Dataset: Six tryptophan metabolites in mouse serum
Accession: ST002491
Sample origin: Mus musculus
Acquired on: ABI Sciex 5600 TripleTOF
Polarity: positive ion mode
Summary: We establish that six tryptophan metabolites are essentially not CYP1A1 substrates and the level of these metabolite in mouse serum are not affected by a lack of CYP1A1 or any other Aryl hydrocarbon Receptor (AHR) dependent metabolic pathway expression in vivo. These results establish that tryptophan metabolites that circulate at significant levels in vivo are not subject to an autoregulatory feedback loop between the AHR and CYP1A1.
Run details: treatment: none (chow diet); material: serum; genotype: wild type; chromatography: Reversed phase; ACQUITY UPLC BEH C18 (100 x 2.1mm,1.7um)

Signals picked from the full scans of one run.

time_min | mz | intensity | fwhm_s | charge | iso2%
0.22 | 276.8938 | 1.3e2 | 13 | - | -
0.22 | 273.1658 | 8.1e1 | 10 | - | -
0.22 | 99.9362 | 6.9e1 | 16 | - | -
0.22 | 193.1188 | 4.8e1 | 10 | - | -
0.26 | 150.9303 | 5.2e1 | 34 | - | -
0.26 | 185.9282 | 4.8e1 | 10 | - | -
0.30 | 308.8684 | 4.2e1 | 21 | - | -
0.35 | 256.0801 | 5.5e1 | 28 | - | -
0.35 | 171.0984 | 3.9e1 | 21 | - | -
0.39 | 259.8924 | 7.1e1 | 39 | - | -
0.39 | 69.0106 | 4.5e1 | 18 | - | -
0.39 | 274.0936 | 4.2e1 | 23 | - | -
0.39 | 94.9649 | 4.2e1 | 31 | - | -
0.39 | 375.8513 | 2.6e1 | 18 | - | -
0.43 | 371.3153 | 6.7e1 | 31 | - | -
0.48 | 194.1172 | 2.3e2 | 18 | - | -
0.48 | 122.9639 | 1.6e2 | 23 | - | -
0.48 | 68.9934 | 8.4e1 | 21 | - | -
0.48 | 178.9124 | 4.3e1 | 28 | - | -
0.48 | 237.8650 | 3.7e1 | 16 | - | -
0.52 | 123.0427 | 3.1e1 | 16 | - | -
0.56 | 55.0061 | 1.2e2 | 23 | - | -
0.56 | 283.8263 | 3.0e1 | 28 | - | -
0.61 | 286.8318 | 1.0e2 | 21 | - | -
0.61 | 355.1089 | 8.0e1 | 41 | - | -
0.61 | 138.9717 | 6.9e1 | 28 | - | -
0.61 | 82.9961 | 6.0e1 | 28 | - | -
0.61 | 87.9433 | 4.3e1 | 26 | - | -
0.61 | 280.0984 | 3.5e1 | 21 | - | -
0.65 | 126.9678 | 1.4e2 | 18 | - | -
0.65 | 336.1256 | 9.3e1 | 23 | - | -
0.65 | 174.9538 | 8.9e1 | 16 | - | -
0.65 | 353.8652 | 8.9e1 | 16 | - | -
0.65 | 330.8112 | 8.0e1 | 31 | - | -
0.65 | 249.1091 | 7.5e1 | 34 | - | -
0.65 | 185.1161 | 6.4e1 | 23 | - | -
0.65 | 177.0890 | 5.4e1 | 21 | - | -
0.65 | 301.1397 | 5.3e1 | 16 | - | -
0.65 | 81.9373 | 3.7e1 | 21 | - | -
0.69 | 307.8578 | 7.1e1 | 16 | - | -
0.69 | 332.0970 | 6.2e1 | 21 | - | -
0.69 | 177.0548 | 6.1e1 | 21 | - | -
0.74 | 404.8136 | 4.3e1 | 18 | - | -
0.78 | 336.8643 | 1.8e2 | 10 | - | -
0.78 | 385.3147 | 1.2e2 | 18 | - | -
0.78 | 230.8913 | 9.5e1 | 18 | - | -
0.78 | 135.9447 | 5.7e1 | 13 | - | -
0.87 | 146.1651 | 1.3e3 | 10 | - | -
1.04 | 169.9857 | 1.5e3 | 10 | - | -
1.08 | 441.7908 | 1.2e3 | 8 | - | -
1.08 | 246.3346 | 6.8e2 | 10 | - | -
1.08 | 156.0763 | 4.9e2 | 21 | - | -
1.12 | 163.0605 | 2.7e3 | 8 | - | -
1.12 | 85.0286 | 2.6e3 | 8 | - | -
1.12 | 326.1154 | 2.5e3 | 8 | - | -
1.12 | 140.0680 | 2.4e3 | 10 | - | -
1.12 | 127.0390 | 1.7e3 | 8 | - | -
1.12 | 126.0210 | 1.3e3 | 8 | - | -
1.17 | 145.0490 | 1.2e3 | 10 | - | -
1.17 | 323.0074 | 1.1e3 | 16 | - | -
1.17 | 283.0207 | 8.3e2 | 10 | - | -
1.21 | 98.9836 | 7.1e2 | 10 | - | -
1.25 | 291.0684 | 4.1e2 | 13 | - | -
1.30 | 809.1676 | 2.2e3 | 10 | - | -
1.30 | 375.0535 | 2.0e3 | 10 | - | -
1.30 | 337.0744 | 6.5e2 | 10 | - | -
1.30 | 405.1617 | 5.0e2 | 18 | - | -
1.30 | 372.1001 | 2.6e2 | 13 | - | -
1.38 | 397.1327 | 1.3e3 | 10 | - | -
1.38 | 53.0131 | 4.7e2 | 21 | - | -
1.43 | 61.0105 | 1.0e3 | 8 | - | -
1.43 | 101.0031 | 9.1e2 | 10 | - | -
1.43 | 330.0731 | 8.2e2 | 31 | - | -
1.43 | 56.0491 | 5.4e2 | 21 | - | -
1.47 | 119.0489 | 2.0e3 | 8 | - | -
1.47 | 312.1108 | 1.6e3 | 8 | - | -
1.47 | 261.1450 | 7.1e2 | 8 | - | -
1.47 | 391.2846 | 6.3e2 | 49 | - | -
1.47 | 294.1007 | 5.4e2 | 13 | - | -
1.47 | 415.0487 | 4.3e2 | 21 | - | -
1.51 | 377.0505 | 1.3e3 | 21 | - | -
1.51 | 371.1019 | 5.9e2 | 28 | - | -
1.51 | 395.0751 | 4.2e2 | 18 | - | -
1.56 | 233.9823 | 2.0e3 | 13 | - | -
1.56 | 205.9865 | 1.4e3 | 13 | - | -
1.56 | 159.0270 | 9.8e2 | 13 | - | -
1.56 | 371.0433 | 9.5e2 | 8 | - | -
1.56 | 324.0146 | 7.6e2 | 10 | - | -
1.56 | 291.9879 | 6.9e2 | 18 | - | -
1.56 | 325.0186 | 6.2e2 | 21 | - | -
1.56 | 135.0032 | 5.5e2 | 13 | - | -
1.56 | 147.0772 | 2.9e2 | 10 | - | -
1.60 | 426.0110 | 1.2e3 | 16 | - | -
1.60 | 382.0195 | 7.7e2 | 21 | - | -
1.60 | 234.9891 | 7.3e2 | 16 | - | -
1.60 | 334.9724 | 6.5e2 | 16 | - | -
1.60 | 184.0579 | 5.1e2 | 16 | - | -
1.60 | 177.9920 | 4.8e2 | 10 | - | -
1.60 | 287.9796 | 4.3e2 | 13 | - | -
1.60 | 171.0261 | 4.1e2 | 10 | - | -
1.60 | 113.0210 | 3.4e2 | 10 | - | -
1.60 | 270.9677 | 3.3e2 | 41 | - | -
1.60 | 188.9842 | 3.0e2 | 13 | - | -
1.64 | 437.9733 | 2.2e3 | 13 | 1 | -
1.64 | 236.9977 | 1.1e3 | 21 | - | -
1.64 | 427.0171 | 7.7e2 | 21 | - | -
1.64 | 393.9827 | 6.7e2 | 18 | - | -
1.64 | 429.0206 | 6.7e2 | 18 | 1 | -
1.64 | 279.1205 | 3.5e2 | 13 | - | -
1.64 | 129.0179 | 3.5e2 | 18 | - | -
1.64 | 172.0407 | 2.2e2 | 18 | - | -
1.64 | 690.2142 | 2.0e2 | 18 | - | -
1.64 | 111.0071 | 1.9e2 | 10 | - | -
1.64 | 417.0613 | 1.7e2 | 10 | - | -
1.64 | 102.0546 | 1.4e2 | 16 | - | -
1.69 | 334.9665 | 3.2e2 | 28 | - | -
1.69 | 190.9636 | 2.1e2 | 13 | - | -
1.73 | 201.9559 | 2.9e2 | 13 | - | -
1.73 | 175.0228 | 2.9e2 | 16 | - | -
1.73 | 332.0961 | 2.4e2 | 34 | - | -
1.73 | 357.1328 | 1.9e2 | 13 | - | -
1.77 | 130.9660 | 2.1e2 | 21 | - | -
1.81 | 353.0175 | 1.2e3 | 16 | - | -
1.81 | 319.9832 | 1.0e3 | 16 | - | -
1.81 | 337.1280 | 2.3e2 | 18 | - | -
1.81 | 481.0583 | 2.1e2 | 10 | - | -
1.81 | 158.1541 | 1.6e2 | 10 | - | -
1.81 | 578.1225 | 1.4e2 | 10 | - | -
1.86 | 141.0156 | 2.4e3 | 16 | - | -
1.86 | 162.9975 | 9.9e2 | 16 | - | -
1.86 | 292.9809 | 8.4e2 | 13 | - | -
1.86 | 380.0046 | 6.0e2 | 18 | - | -
1.86 | 379.9694 | 5.2e2 | 13 | - | -
1.86 | 140.0678 | 3.8e2 | 26 | - | -
1.86 | 189.9562 | 3.3e2 | 16 | - | -
1.86 | 351.1841 | 2.3e2 | 13 | - | -
1.90 | 130.0496 | 2.6e3 | 13 | - | -
1.90 | 204.0618 | 1.7e3 | 18 | - | -
1.90 | 416.0156 | 8.2e2 | 13 | - | -
1.90 | 352.0097 | 6.3e2 | 16 | - | -
1.90 | 152.0318 | 5.5e2 | 10 | - | -
1.90 | 279.5721 | 3.6e2 | 16 | - | -
1.90 | 337.0458 | 2.9e2 | 18 | - | -
1.90 | 217.9506 | 1.9e2 | 16 | - | -
1.94 | 119.0491 | 2.4e3 | 8 | - | -
1.94 | 326.1242 | 1.8e3 | 8 | - | -
1.94 | 113.0341 | 1.8e3 | 16 | - | -
1.94 | 334.0457 | 1.7e3 | 10 | - | -
1.94 | 469.1050 | 1.6e3 | 13 | - | -
1.94 | 348.1765 | 1.2e3 | 8 | - | -
1.94 | 369.2257 | 1.2e3 | 16 | - | -
1.94 | 294.1001 | 9.0e2 | 16 | - | -
1.94 | 184.0868 | 7.9e2 | 8 | - | -
1.94 | 337.1400 | 7.0e2 | 10 | - | -
1.94 | 310.0888 | 6.3e2 | 18 | - | -
1.94 | 558.1376 | 5.4e2 | 8 | - | -
1.94 | 180.1020 | 5.0e2 | 16 | - | -
1.94 | 121.0648 | 3.7e2 | 10 | - | -
1.99 | 241.1554 | 2.2e3 | 13 | - | -
1.99 | 258.1193 | 2.0e3 | 16 | - | -
1.99 | 275.0085 | 1.8e3 | 16 | - | -
1.99 | 495.1409 | 1.3e3 | 13 | - | -
1.99 | 221.0927 | 1.2e3 | 26 | - | -
1.99 | 339.1554 | 1.1e3 | 13 | - | -
1.99 | 213.9795 | 8.1e2 | 13 | - | -
1.99 | 364.1194 | 5.4e2 | 23 | - | -
1.99 | 379.0530 | 5.0e2 | 23 | - | -
1.99 | 169.0577 | 4.1e2 | 18 | - | -
2.03 | 307.0451 | 2.0e3 | 8 | - | -
2.03 | 537.1710 | 1.9e3 | 10 | - | -
2.03 | 371.6050 | 4.9e2 | 31 | - | -
2.12 | 262.0141 | 2.3e3 | 8 | - | -
2.12 | 154.0836 | 1.5e3 | 18 | - | -
2.12 | 366.0634 | 1.2e3 | 8 | - | -
2.12 | 353.0917 | 7.2e2 | 13 | - | -
2.12 | 185.0427 | 4.4e2 | 18 | - | -
2.12 | 204.9790 | 3.6e2 | 18 | - | -
2.16 | 176.0661 | 1.1e3 | 16 | - | -
2.16 | 421.1612 | 8.7e2 | 16 | - | -
2.16 | 402.1177 | 6.4e2 | 8 | - | -
2.16 | 409.0985 | 4.9e2 | 21 | - | -
2.16 | 200.0020 | 3.8e2 | 10 | - | -
2.20 | 351.1829 | 1.8e3 | 13 | - | -
2.20 | 447.2040 | 1.4e3 | 8 | - | -
2.20 | 340.1790 | 1.3e3 | 13 | - | -
2.20 | 191.0821 | 1.0e3 | 8 | - | -
2.20 | 135.4495 | 6.8e2 | 10 | - | -
2.20 | 175.0875 | 4.9e2 | 18 | - | -
2.20 | 338.1176 | 4.6e2 | 13 | - | -
2.20 | 167.4166 | 4.6e2 | 16 | - | -
2.20 | 361.1590 | 3.8e2 | 18 | - | -
2.20 | 247.9628 | 1.7e2 | 21 | - | -
2.29 | 469.1066 | 2.2e3 | 10 | 1 | -
2.29 | 652.1680 | 1.6e3 | 10 | - | -
2.29 | 313.0844 | 1.3e3 | 10 | - | -
2.29 | 326.5888 | 1.0e3 | 8 | - | -
2.29 | 327.0923 | 8.8e2 | 10 | - | -
2.29 | 802.2270 | 7.9e2 | 10 | - | -
2.29 | 663.1346 | 7.7e2 | 16 | - | -
2.29 | 401.6140 | 7.2e2 | 16 | - | -
2.29 | 188.0818 | 5.4e2 | 10 | - | -
2.29 | 159.0657 | 4.5e2 | 23 | - | -
2.29 | 233.9812 | 2.4e2 | 44 | - | -
2.29 | 89.9391 | 1.4e2 | 36 | - | -
2.33 | 316.1371 | 2.8e3 | 16 | - | -
2.33 | 340.1603 | 1.5e3 | 28 | - | -
2.33 | 313.1439 | 7.0e2 | 18 | - | -
2.33 | 230.1386 | 4.7e2 | 23 | - | -
2.33 | 332.0961 | 2.4e2 | 21 | - | -
2.33 | 358.0744 | 2.1e2 | 16 | - | -
2.33 | 330.0801 | 2.0e2 | 23 | - | -
2.33 | 202.9504 | 2.0e2 | 13 | - | -
2.38 | 113.9627 | 3.4e2 | 39 | - | -
2.38 | 127.0378 | 3.2e2 | 10 | - | -
2.38 | 162.0754 | 3.0e2 | 44 | - | -
2.38 | 289.0895 | 2.6e2 | 16 | - | -
2.38 | 612.1262 | 1.8e2 | 21 | - | -
2.38 | 333.1144 | 1.6e2 | 31 | - | -
2.38 | 59.0487 | 1.5e2 | 65 | - | -
2.38 | 68.9935 | 1.4e2 | 70 | - | -
2.42 | 328.0890 | 1.4e3 | 10 | - | -
2.42 | 339.0714 | 9.0e2 | 21 | - | -
2.42 | 144.0656 | 6.5e2 | 10 | - | -
2.42 | 677.1498 | 5.3e2 | 10 | - | -
2.42 | 396.0939 | 4.5e2 | 16 | - | -
2.42 | 418.0757 | 3.0e2 | 18 | - | -
2.42 | 204.0870 | 3.0e2 | 18 | - | -
2.42 | 527.1116 | 1.9e2 | 10 | - | -
2.42 | 204.0554 | 1.6e2 | 31 | - | -
2.42 | 130.0496 | 1.5e2 | 65 | - | -
2.46 | 381.0842 | 1.5e3 | 8 | - | -
2.46 | 173.0786 | 1.4e3 | 8 | - | -
2.46 | 203.9718 | 4.8e2 | 26 | - | -
2.46 | 309.1655 | 3.7e2 | 10 | - | -
2.46 | 290.1359 | 3.0e2 | 21 | - | -
2.46 | 329.0857 | 1.7e2 | 21 | - | -
2.46 | 323.0033 | 1.6e2 | 16 | - | -
2.46 | 438.1514 | 1.2e2 | 18 | - | -
2.51 | 243.0843 | 2.2e3 | 8 | - | -
2.51 | 418.1934 | 1.9e3 | 8 | - | -
2.51 | 160.0756 | 1.7e3 | 10 | - | -
2.51 | 185.0799 | 6.3e2 | 8 | - | -
2.51 | 414.1297 | 4.2e2 | 16 | - | -
2.51 | 310.1762 | 4.2e2 | 13 | - | -
2.51 | 279.1557 | 2.8e2 | 13 | - | -
2.51 | 201.0734 | 2.4e2 | 13 | - | -
2.51 | 422.1637 | 2.4e2 | 16 | - | -
2.51 | 190.1054 | 7.4e1 | 34 | - | -
2.55 | 239.1004 | 6.3e2 | 16 | - | -
2.55 | 211.0575 | 5.7e2 | 26 | - | -
2.55 | 217.1180 | 4.8e2 | 10 | - | -
2.55 | 372.9892 | 8.2e1 | 21 | - | -
2.55 | 81.9377 | 5.5e1 | 26 | - | -
2.59 | 245.1499 | 2.4e3 | 13 | 1 | -
2.59 | 367.1505 | 2.0e3 | 10 | - | -
2.59 | 383.0647 | 3.0e2 | 13 | - | -
2.59 | 309.0588 | 2.9e2 | 16 | - | -
2.59 | 396.0898 | 2.5e2 | 28 | - | -
2.59 | 522.1518 | 1.5e2 | 10 | - | -
2.64 | 413.1242 | 1.0e3 | 16 | - | -
2.64 | 141.9584 | 7.9e2 | 49 | 1 | -
2.64 | 372.0982 | 6.2e2 | 10 | 1 | -
2.64 | 302.1709 | 5.1e2 | 18 | 1 | -
2.64 | 267.1321 | 2.0e2 | 18 | - | -
2.64 | 55.0107 | 1.3e2 | 49 | - | -
2.64 | 164.9197 | 8.2e1 | 18 | - | -
2.64 | 314.0434 | 6.9e1 | 10 | - | -
2.64 | 111.0436 | 6.6e1 | 10 | - | -
2.68 | 192.0652 | 1.3e3 | 8 | - | -
2.68 | 136.0749 | 4.0e2 | 8 | - | -
2.68 | 146.0593 | 2.4e2 | 18 | - | -
2.68 | 231.0745 | 2.3e2 | 10 | - | -
2.68 | 234.9462 | 1.2e2 | 18 | - | -
2.68 | 210.9249 | 1.0e2 | 21 | - | -
2.68 | 114.9704 | 9.7e1 | 31 | - | -
2.68 | 260.0002 | 9.1e1 | 13 | - | -
2.68 | 84.9597 | 8.2e1 | 23 | - | -
2.68 | 119.0858 | 8.0e1 | 16 | - | -
2.68 | 156.9647 | 6.6e1 | 13 | - | -
2.68 | 156.0413 | 6.2e1 | 13 | - | -
2.68 | 72.0803 | 4.5e1 | 16 | - | -
2.72 | 505.2258 | 1.9e3 | 10 | - | -
2.72 | 378.1336 | 7.5e2 | 10 | - | -
2.72 | 158.9610 | 6.6e2 | 54 | - | -
2.72 | 97.9682 | 2.5e2 | 41 | - | -
2.72 | 55.9339 | 1.0e2 | 73 | - | -
2.72 | 236.9403 | 1.0e2 | 16 | - | -
2.72 | 186.9568 | 9.4e1 | 21 | - | -
2.72 | 71.9290 | 8.8e1 | 18 | - | -
2.72 | 53.8437 | 5.4e1 | 23 | - | -
2.76 | 133.9266 | 1.4e2 | 18 | - | -
2.76 | 130.0854 | 1.1e2 | 18 | - | -
2.76 | 195.9126 | 8.7e1 | 16 | - | -
2.76 | 139.9625 | 8.2e1 | 18 | - | -
2.76 | 145.9289 | 7.3e1 | 16 | - | -
2.76 | 128.9504 | 6.9e1 | 18 | - | -
2.81 | 140.0680 | 4.2e2 | 28 | - | -
2.81 | 172.0957 | 2.3e2 | 18 | - | -
2.81 | 194.1176 | 2.3e2 | 21 | - | -
2.85 | 308.0879 | 1.7e3 | 18 | - | -
2.85 | 215.1378 | 9.1e1 | 21 | - | -
2.89 | 199.1077 | 3.6e2 | 13 | - | -
2.89 | 121.0651 | 2.5e2 | 8 | - | -
2.89 | 398.1100 | 2.0e2 | 10 | - | -
2.89 | 117.0550 | 1.1e2 | 16 | - | -
2.94 | 253.1161 | 7.4e2 | 13 | - | -
2.94 | 169.0974 | 6.9e2 | 8 | - | -
2.94 | 335.1257 | 5.0e2 | 18 | - | -
2.94 | 120.0453 | 3.0e2 | 18 | - | -
2.94 | 343.1005 | 2.9e2 | 13 | - | -
2.94 | 413.2656 | 2.3e2 | 41 | - | -
2.94 | 279.0942 | 2.3e2 | 10 | - | -
2.94 | 193.9228 | 1.7e2 | 31 | - | -
2.94 | 98.9839 | 1.1e2 | 54 | - | -
2.98 | 373.1614 | 2.6e3 | 10 | - | -
2.98 | 388.1299 | 8.2e2 | 13 | - | -
2.98 | 568.1364 | 6.2e2 | 13 | - | -
2.98 | 394.1273 | 4.9e2 | 13 | - | -
2.98 | 229.0689 | 4.3e2 | 16 | - | -
2.98 | 143.9579 | 2.1e2 | 52 | - | -
2.98 | 56.0117 | 1.9e2 | 54 | - | -
3.02 | 182.0788 | 4.0e2 | 13 | - | -
3.02 | 311.0744 | 3.4e2 | 16 | - | -
3.02 | 313.1408 | 2.2e2 | 23 | - | -
3.07 | 412.1280 | 6.0e2 | 8 | - | -
3.07 | 53.0132 | 5.8e2 | 13 | - | -
3.07 | 331.1007 | 3.7e2 | 8 | - | -
3.11 | 205.0156 | 2.1e3 | 13 | - | -
3.11 | 127.0725 | 1.8e3 | 8 | - | -
3.11 | 359.0969 | 5.9e2 | 10 | - | -
3.11 | 322.1504 | 5.7e2 | 18 | - | -
3.11 | 207.0162 | 4.4e2 | 13 | - | -
3.11 | 299.0710 | 3.8e2 | 16 | - | -
3.11 | 165.0543 | 2.9e2 | 10 | - | -
3.11 | 116.0720 | 1.8e2 | 16 | - | -
3.11 | 374.0648 | 1.5e2 | 16 | - | -
3.11 | 427.1017 | 1.4e2 | 23 | - | -
3.11 | 142.9383 | 1.2e2 | 23 | - | -
3.11 | 413.2690 | 1.1e2 | 34 | - | -
3.15 | 200.0353 | 5.1e2 | 8 | - | -
3.15 | 199.0967 | 3.3e2 | 13 | - | -
3.15 | 183.0638 | 3.1e2 | 10 | - | -
3.20 | 185.0809 | 2.5e3 | 13 | - | -
3.20 | 141.0544 | 1.5e3 | 13 | - | -
3.20 | 149.0593 | 7.6e2 | 21 | - | -
3.20 | 167.0699 | 7.1e2 | 8 | - | -
3.20 | 121.0644 | 4.7e2 | 18 | - | -
3.20 | 248.1504 | 2.7e2 | 18 | - | -
3.20 | 239.0872 | 1.1e2 | 13 | - | -
3.24 | 130.0863 | 2.1e3 | 8 | - | -
3.24 | 568.2208 | 1.9e2 | 23 | - | -
3.28 | 155.0703 | 1.0e3 | 8 | - | -
3.28 | 299.1104 | 1.7e2 | 21 | - | -
3.28 | 235.0584 | 1.5e2 | 13 | - | -
3.33 | 279.1345 | 2.5e3 | 8 | 1 | -
3.33 | 337.0916 | 5.5e2 | 16 | - | -
3.33 | 115.9628 | 8.0e1 | 16 | - | -
3.33 | 122.0963 | 7.3e1 | 16 | - | -
3.37 | 407.1685 | 1.6e3 | 13 | - | -
3.37 | 199.0948 | 9.4e2 | 13 | - | -
3.37 | 163.0754 | 2.0e2 | 26 | - | -
3.37 | 128.9497 | 1.7e2 | 18 | - | -
3.37 | 208.9435 | 1.6e2 | 57 | - | -
3.37 | 124.9648 | 1.3e2 | 31 | - | -
3.41 | 412.1724 | 2.7e3 | 10 | - | -
3.41 | 254.1365 | 1.5e3 | 8 | - | -
3.41 | 173.0802 | 6.2e2 | 16 | - | -
3.41 | 195.0634 | 2.6e2 | 10 | - | -
3.46 | 221.0925 | 7.6e2 | 13 | - | -
3.46 | 139.0747 | 5.9e2 | 13 | - | -
3.46 | 82.9959 | 2.1e2 | 31 | - | -
3.46 | 190.9326 | 1.7e2 | 49 | - | -
3.46 | 89.9396 | 1.4e2 | 31 | - | -
3.50 | 161.0963 | 1.4e2 | 34 | - | -
3.54 | 323.1584 | 4.2e2 | 16 | - | -
3.58 | 130.0643 | 1.4e3 | 8 | - | -
3.58 | 171.0636 | 3.8e2 | 13 | - | -
3.63 | 157.0828 | 6.5e2 | 16 | - | -
3.63 | 169.0971 | 3.9e2 | 13 | - | -
3.63 | 194.1177 | 3.6e2 | 16 | - | -
3.63 | 249.1862 | 3.0e2 | 18 | - | -
3.63 | 162.1122 | 1.1e2 | 28 | - | -
3.67 | 165.0545 | 5.5e2 | 18 | - | -
3.71 | 358.2013 | 2.2e2 | 23 | - | -
3.71 | 130.0500 | 8.6e1 | 26 | - | -
3.76 | 118.0857 | 5.7e2 | 88 | - | -
3.76 | 392.1479 | 2.6e2 | 18 | - | -
3.80 | 346.2222 | 6.5e2 | 16 | - | -
3.80 | 234.9644 | 2.5e2 | 23 | - | -
3.80 | 131.9291 | 1.2e2 | 28 | - | -
3.80 | 204.9828 | 1.2e2 | 23 | - | -
3.80 | 120.0806 | 6.7e1 | 21 | - | -
3.84 | 146.0594 | 6.6e2 | 10 | - | -
3.84 | 394.1644 | 4.0e2 | 13 | - | -
3.84 | 166.0865 | 3.7e2 | 16 | - | -
3.84 | 113.1068 | 1.4e2 | 70 | - | -
3.84 | 393.1462 | 6.3e1 | 16 | - | -
3.89 | 68.0114 | 9.6e2 | 225 | - | -
3.89 | 195.1013 | 4.2e2 | 16 | - | -
3.89 | 639.3845 | 2.4e2 | 13 | 1 | -
